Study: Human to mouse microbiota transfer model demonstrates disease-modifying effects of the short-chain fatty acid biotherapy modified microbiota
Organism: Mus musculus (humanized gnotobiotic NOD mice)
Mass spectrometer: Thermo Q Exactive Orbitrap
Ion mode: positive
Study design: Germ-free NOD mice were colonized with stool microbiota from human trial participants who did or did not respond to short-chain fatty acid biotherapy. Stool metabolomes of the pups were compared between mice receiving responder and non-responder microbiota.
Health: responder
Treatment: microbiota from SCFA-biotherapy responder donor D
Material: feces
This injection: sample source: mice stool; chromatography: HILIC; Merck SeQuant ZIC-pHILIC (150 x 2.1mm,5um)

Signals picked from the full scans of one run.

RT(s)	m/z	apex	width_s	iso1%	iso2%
272	191.0853	1.4e6	12	-	-
272	459.3826	1.4e6	62	-	-
272	343.2435	1.4e6	18	-	-
272	379.3063	1.2e6	19	-	-
272	382.2595	1.0e6	10	-	-
273	943.5268	2.6e6	20	-	-
273	413.1754	2.2e6	28	-	-
273	437.3042	1.5e6	34	-	-
273	481.2809	1.1e6	9	-	-
274	449.2798	1.2e6	23	-	-
274	394.2592	1.1e6	5	-	-
274	371.2425	9.6e5	12	-	-
275	428.2657	3.8e6	46	-	-
275	455.3509	2.2e6	43	-	-
275	519.2822	1.7e6	9	-	-
275	502.3247	1.3e6	34	-	-
275	426.2030	1.1e6	5	-	-
275	300.2019	1.0e6	6	-	-
275	828.4886	9.9e5	12	-	-
276	430.3164	2.8e6	14	-	-
276	944.5298	1.6e6	21	-	-
276	351.2159	1.5e6	48	-	-
276	573.3614	1.5e6	31	-	-
276	377.2903	1.3e6	31	-	-
277	416.1708	4.3e6	8	24	-
277	442.2833	2.1e6	38	-	-
277	466.3184	2.1e6	19	-	-
277	180.1025	2.0e6	27	-	-
277	413.2759	1.7e6	30	-	-
277	514.3255	1.3e6	14	-	-
277	222.0792	1.0e6	4	-	-
278	444.2953	2.5e6	24	-	-
278	614.3877	2.3e6	16	-	-
278	402.2842	1.9e6	8	-	-
278	729.3935	1.9e6	18	52	-
278	239.1498	1.6e6	5	-	-
278	418.2617	1.4e6	32	-	-
278	529.3366	1.1e6	8	-	-
278	256.1762	1.1e6	5	-	-
278	329.1503	1.0e6	10	-	-
279	448.2819	2.1e6	11	-	-
279	742.4146	1.1e6	13	-	-
280	428.2999	2.7e6	7	-	-
280	621.3147	2.0e6	27	39	-
280	411.2382	1.8e6	33	-	-
280	571.3064	1.5e6	8	-	-
280	500.3104	1.2e6	18	-	-
280	561.3279	1.0e6	11	-	-
280	465.2726	9.9e5	14	-	-
281	450.2981	2.3e6	7	-	-
281	466.2924	2.0e6	5	47	-
281	587.3415	1.9e6	16	52	-
281	571.3470	1.8e6	8	58	-
281	137.0965	1.5e6	24	-	-
281	849.4355	1.5e6	9	-	-
281	404.2104	1.4e6	11	-	-
281	520.2795	1.2e6	33	-	-
281	545.3374	1.1e6	14	-	-
281	488.3107	1.0e6	11	-	-
281	388.2686	1.0e6	13	-	-
282	399.2605	2.7e6	24	-	-
282	460.2928	2.4e6	5	-	-
282	429.2703	2.1e6	24	-	-
282	434.2564	1.9e6	6	-	-
282	547.3121	1.7e6	7	-	-
282	649.3465	1.6e6	9	-	-
282	402.2492	1.6e6	17	-	-
282	850.4379	1.5e6	6	-	-
282	559.3464	1.3e6	14	-	-
282	470.2312	1.2e6	15	-	-
282	410.2548	1.1e6	24	-	-
282	324.1924	1.1e6	6	-	-
283	609.3303	2.4e6	8	-	-
283	586.3434	2.2e6	12	-	-
283	477.2726	1.8e6	33	-	-
283	423.2754	1.7e6	22	-	-
283	378.2466	1.6e6	5	-	-
283	603.3038	1.3e6	33	-	-
283	728.4203	1.0e6	4	-	-
283	611.3443	9.6e5	4	-	-
284	195.1234	1.1e6	12	-	-
287	375.3305	1.2e6	6	-	-
288	394.2320	1.7e6	33	-	-
288	439.3579	1.7e6	6	-	-
288	504.3707	1.2e6	7	-	-
288	491.3743	1.2e6	6	-	-
288	409.2218	1.0e6	19	-	-
289	350.2083	2.8e6	35	-	-
289	520.3686	2.2e6	9	-	-
289	473.3624	1.6e6	6	-	-
289	495.2829	1.6e6	19	-	-
289	458.2997	1.5e6	25	-	-
289	395.2428	1.0e6	5	-	-
289	459.3821	1.0e6	5	-	-
289	441.2027	9.7e5	7	-	-
290	346.2345	3.6e6	7	-	-
290	297.1274	2.9e6	10	-	-
290	478.2656	2.2e6	6	-	-
290	380.2187	2.2e6	9	-	-
290	417.2728	2.1e6	7	-	-
290	387.2602	2.0e6	24	-	-
290	345.2290	1.9e6	17	-	-
290	238.1079	1.7e6	66	-	-
290	474.2958	1.5e6	16	-	-
290	489.3641	1.4e6	5	-	-
290	388.1871	1.3e6	14	-	-
290	424.2074	1.3e6	32	-	-
290	630.2994	1.2e6	17	-	-
290	294.1557	1.2e6	5	-	-
290	499.2651	1.2e6	14	-	-
290	348.1953	1.2e6	8	-	-
290	342.2040	1.1e6	18	-	-
291	403.2562	4.7e6	6	31	-
291	318.1822	4.7e6	12	-	-
291	366.2027	4.2e6	13	37	-
291	456.2822	4.0e6	6	-	-
291	327.2177	3.9e6	7	-	-
291	382.2447	3.9e6	5	-	-
291	277.1293	3.4e6	6	-	-
291	444.2842	2.7e6	7	-	-
291	407.2328	2.5e6	5	-	-
291	251.1648	2.5e6	21	-	-
291	86.0969	2.3e6	19	-	-
291	338.1722	2.3e6	6	-	-
291	360.1948	2.3e6	8	-	-
291	400.2691	2.2e6	5	-	-
291	416.2277	2.2e6	5	-	-
291	392.2188	2.1e6	12	-	-
291	439.2573	2.1e6	5	-	-
291	325.2012	2.1e6	7	-	-
291	227.1285	2.1e6	19	-	-
291	364.1902	2.0e6	9	-	-
291	589.4076	1.9e6	5	-	-
291	191.0925	1.9e6	5	-	-
291	120.0811	1.8e6	60	-	-
291	289.1781	1.7e6	10	-	-
291	446.2750	1.7e6	19	-	-
291	433.2681	1.6e6	6	-	-
291	346.1798	1.5e6	7	-	-
291	397.1997	1.5e6	6	-	-
291	527.3213	1.4e6	5	-	-
291	221.1542	1.3e6	8	-	-
291	515.3202	1.3e6	24	-	-
291	494.2627	1.2e6	14	-	-
291	324.1917	1.2e6	15	-	-
291	300.1810	1.2e6	6	-	-
291	328.1881	1.2e6	23	-	-
291	219.1386	1.1e6	9	-	-
291	414.2513	1.1e6	13	-	-
291	349.2005	1.0e6	23	-	-
291	475.3489	1.0e6	10	-	-
291	437.2413	1.0e6	18	-	-
292	336.1928	4.6e6	10	24	-
292	347.2431	4.0e6	5	-	-
292	542.2714	3.5e6	7	41	-
292	364.2703	3.4e6	5	-	-
292	549.2913	2.8e6	5	-	-
292	541.2673	2.5e6	5	-	-
292	575.3896	2.5e6	4	-	-
292	611.2673	2.2e6	5	-	-
292	415.2195	1.8e6	14	-	-
292	415.2555	1.7e6	6	-	-
292	532.2975	1.6e6	13	-	-
292	914.4829	1.5e6	8	-	-
292	343.2117	1.5e6	10	-	-
292	517.3013	1.5e6	9	-	-
292	491.2510	1.4e6	4	-	-
292	307.1909	1.3e6	12	-	-
292	319.1673	1.3e6	20	-	-
292	245.1505	1.2e6	38	-	-
292	273.1848	1.2e6	8	-	-
292	444.2593	1.2e6	52	-	-
292	536.2754	1.2e6	24	-	-
292	337.1767	1.2e6	36	-	-
292	444.2134	1.2e6	15	-	-
292	546.3878	1.2e6	4	-	-
292	349.2590	1.1e6	24	-	-
292	463.2596	1.1e6	43	-	-
292	385.2223	1.1e6	13	-	-
292	283.1541	1.0e6	10	-	-
292	419.2520	1.0e6	7	-	-
293	467.2518	4.8e6	9	30	-
293	430.2669	4.1e6	9	-	-
293	368.2303	3.4e6	7	-	-
293	378.2495	3.4e6	8	20	-
293	410.1640	2.2e6	5	-	-
293	452.2405	2.0e6	7	-	-
293	479.2500	1.9e6	9	-	-
293	245.1387	1.6e6	8	-	-
293	401.2049	1.4e6	11	-	-
293	585.3190	1.2e6	7	-	-
293	233.1763	1.2e6	12	-	-
293	398.2025	1.2e6	14	-	-
293	86.0941	1.1e6	10	-	-
293	417.2027	1.1e6	15	-	-
293	487.2894	1.1e6	9	-	-
293	359.2039	1.0e6	19	-	-
294	389.2038	3.2e6	11	-	-
294	425.1925	2.9e6	13	-	-
294	275.1609	2.4e6	13	-	-
294	393.2147	2.3e6	17	-	-
294	460.2779	2.3e6	5	-	-
294	423.2251	1.8e6	21	-	-
294	445.2657	1.6e6	18	-	-
294	453.2365	1.5e6	24	-	-
294	495.2471	1.2e6	8	-	-
294	366.1678	1.1e6	6	-	-
294	509.2623	9.7e5	10	-	-
295	350.1747	2.9e6	14	-	-
295	264.1463	2.1e6	11	-	-
295	351.1559	2.0e6	19	-	-
295	344.1824	1.8e6	19	-	-
295	325.1765	1.4e6	17	-	-
295	369.2291	1.3e6	20	-	-
295	461.3339	1.3e6	7	-	-
296	391.2081	4.4e6	15	-	-
296	326.1726	3.5e6	20	-	-
296	320.1633	2.7e6	21	-	-
296	389.2392	2.3e6	10	-	-
296	401.2398	1.9e6	11	-	-
296	534.3377	1.8e6	4	-	-
296	479.2144	1.7e6	22	-	-
296	255.1594	1.5e6	31	-	-
296	423.1787	1.4e6	15	-	-
296	421.2114	1.1e6	15	-	-
296	465.2357	1.1e6	22	-	-
296	237.1489	1.1e6	25	-	-
296	478.2347	9.7e5	18	-	-
296	699.3931	9.7e5	13	-	-
297	318.1665	3.2e6	19	-	-
297	362.1923	2.9e6	17	-	-
297	222.0796	2.7e6	15	-	-
297	314.2088	2.7e6	18	-	-
297	395.1812	2.2e6	21	-	-
297	369.1649	2.0e6	13	-	-
297	416.2506	2.0e6	17	-	-
297	269.1507	1.8e6	18	-	-
297	348.1774	1.5e6	14	-	-
297	380.2644	1.4e6	9	-	-
297	442.1651	1.3e6	26	-	-
297	502.2889	1.3e6	23	-	-
297	222.1130	1.3e6	28	-	-
297	383.1934	1.2e6	20	-	-
297	281.0994	1.2e6	9	-	-
297	506.2793	1.1e6	24	-	-
297	363.2377	1.0e6	13	-	-
297	456.2128	9.8e5	8	-	-
297	329.1505	3.0e6	18	-	-
297	446.2632	2.3e6	9	-	-
297	209.1180	2.2e6	19	-	-
297	355.1873	1.9e6	16	-	-
297	242.1139	1.8e6	17	-	-
297	340.1870	1.6e6	19	-	-
297	244.2020	1.2e6	12	-	-
297	457.2656	1.1e6	18	-	-
297	298.1771	1.1e6	22	-	-
297	426.1590	1.1e6	12	-	-
297	279.2323	9.8e5	16	-	-
298	191.0852	9.8e5	14	-	-
299	337.2740	2.6e6	22	27	-
299	416.1707	2.5e6	15	-	-
299	239.1500	1.6e6	26	-	-
299	396.2138	1.6e6	23	-	-
299	501.2467	1.4e6	11	-	-
299	256.1760	1.2e6	13	-	-
299	314.1724	1.2e6	34	-	-
299	197.1179	1.0e6	71	-	-
299	186.0224	9.7e5	23	-	-
299	212.1372	9.6e5	9	-	-
300	322.1767	1.9e6	22	-	-
300	266.1391	1.1e6	28	-	-
300	339.1554	1.0e6	12	-	-
300	234.1343	1.0e6	43	-	-
300	354.2720	1.0e6	21	-	-
301	232.1551	1.3e6	19	-	-
301	422.3264	1.1e6	22	-	-
301	353.1713	1.1e6	42	-	-
301	378.2022	1.0e6	30	-	-
302	190.1080	4.4e6	21	-	-
303	181.1229	9.7e5	42	-	-
304	296.1691	2.3e6	22	-	-
304	394.1972	1.6e6	26	-	-
304	254.1143	1.1e6	25	-	-
304	277.1187	1.0e6	17	-	-
304	177.0552	1.0e6	53	-	-
305	325.1398	1.7e6	18	-	-
305	243.1344	1.5e6	30	-	-
306	300.1927	4.3e6	27	20	-
306	239.1391	2.5e6	24	-	-
306	238.0717	2.5e6	29	-	-
306	658.1988	1.9e6	33	-	-
306	300.1565	1.4e6	27	-	-
306	341.1714	1.3e6	50	-	-
306	198.1132	1.1e6	15	-	-
306	365.1717	1.1e6	25	-	-
306	229.1819	1.1e6	32	-	-
306	651.3609	1.0e6	25	-	-
306	346.2169	9.8e5	29	-	-
307	274.1768	3.3e6	25	-	-
307	375.1885	1.4e6	22	-	-
307	375.3304	1.3e6	30	-	-
307	206.0840	1.1e6	29	-	-
307	330.2036	4.0e6	25	-	-
307	261.1452	3.6e6	22	-	-
307	188.1287	2.5e6	24	-	-
307	377.1923	2.3e6	30	-	-
307	313.1521	2.2e6	18	-	-
307	190.0538	1.6e6	23	-	-
307	375.2195	1.4e6	60	-	-
307	289.1960	9.8e5	18	-	-
308	195.1233	3.5e6	18	-	-
308	304.2123	2.6e6	27	-	-
308	408.2137	2.1e6	31	-	-
308	448.2203	1.7e6	27	-	-
308	312.1927	1.4e6	21	-	-
308	350.1552	1.1e6	24	-	-
308	209.1543	1.1e6	42	-	-
308	397.2083	1.1e6	23	-	-
308	289.2938	1.0e6	21	-	-
308	304.1669	9.9e5	22	-	-
309	276.1811	2.2e6	25	-	-
309	323.1605	1.3e6	40	-	-
309	217.1077	1.2e6	40	-	-
309	431.2508	1.2e6	19	-	-
309	282.2798	1.2e6	35	-	-
309	371.1929	1.1e6	23	-	-
309	310.1756	9.9e5	21	-	-
310	534.3295	2.5e6	39	-	-
310	369.1775	1.6e6	24	-	-
310	441.2029	1.4e6	35	41	-
310	327.1552	1.3e6	37	-	-
310	380.1818	1.1e6	19	-	-
311	304.1877	3.8e6	25	22	-
311	382.1977	2.1e6	25	-	-
311	326.2084	1.9e6	35	-	-
311	316.1527	1.7e6	71	-	-
311	556.1561	1.3e6	29	-	-
311	387.2237	1.3e6	23	-	-
311	411.3624	9.8e5	42	-	-
312	311.1602	3.8e6	29	-	-
312	360.2135	2.4e6	24	-	-
312	210.1131	1.9e6	37	-	-
312	357.2136	1.8e6	32	30	-
312	270.1792	1.5e6	24	-	-
312	401.3418	1.2e6	30	-	-
312	241.1438	1.1e6	22	-	-
312	247.1545	1.0e6	28	-	-
313	133.1015	1.1e6	25	-	-
313	410.3273	1.1e6	31	-	-
314	476.4111	1.3e6	35	-	-
314	304.1510	1.1e6	35	-	-
315	193.1229	3.8e6	76	-	-
315	423.3627	3.7e6	43	-	-
315	309.0871	2.6e6	61	31	-
315	374.2296	2.1e6	33	-	-
315	282.1457	9.7e5	41	-	-
316	624.4484	1.6e6	45	-	-
316	509.4037	1.0e6	57	-	-
316	331.0817	1.0e6	52	-	-
317	334.1982	1.2e6	26	-	-
317	377.1705	1.1e6	50	-	-
319	488.3746	1.5e6	35	-	-
320	300.2902	3.2e6	41	-	-
320	459.3817	2.5e6	49	-	-
320	508.4010	2.3e6	55	-	-
320	377.2675	1.7e6	31	-	-
320	437.3422	1.4e6	53	-	-
320	443.3805	1.3e6	35	-	-
320	424.3662	1.3e6	39	-	-
321	471.3476	3.4e6	39	-	-
322	311.2779	1.2e6	40	-	-
322	144.9825	1.1e6	27	-	-
323	324.1573	2.2e6	58	-	-
323	191.0921	1.8e6	56	-	-
323	413.3783	1.3e6	36	-	-
323	87.0442	1.1e6	64	-	-
323	489.3576	1.0e6	52	-	-
324	456.3560	1.8e6	50	-	-
324	86.0967	1.6e6	10	-	-
325	474.3664	2.1e6	41	-	-
325	472.3512	1.5e6	33	-	-
326	265.0976	1.1e6	68	-	-
327	121.0650	4.3e6	95	10	-
328	475.3782	1.8e6	46	-	-
333	491.3736	3.9e6	73	35	-
333	421.3466	9.9e5	37	-	-
336	506.3848	1.6e6	41	-	-
339	520.3668	1.5e6	33	-	-
339	304.1031	1.1e6	49	-	-
339	264.1452	9.9e5	38	-	-
341	332.2187	3.3e6	26	-	-
341	374.2473	2.1e6	20	-	-
341	86.0968	1.6e6	27	-	-
341	427.3253	1.3e6	17	-	-
342	318.1821	3.6e6	25	-	-
342	405.2173	1.3e6	15	-	-
342	354.2016	1.3e6	22	-	-
342	380.1815	1.0e6	11	-	-
343	232.1744	4.4e6	26	-	-
343	195.1232	2.9e6	12	-	-
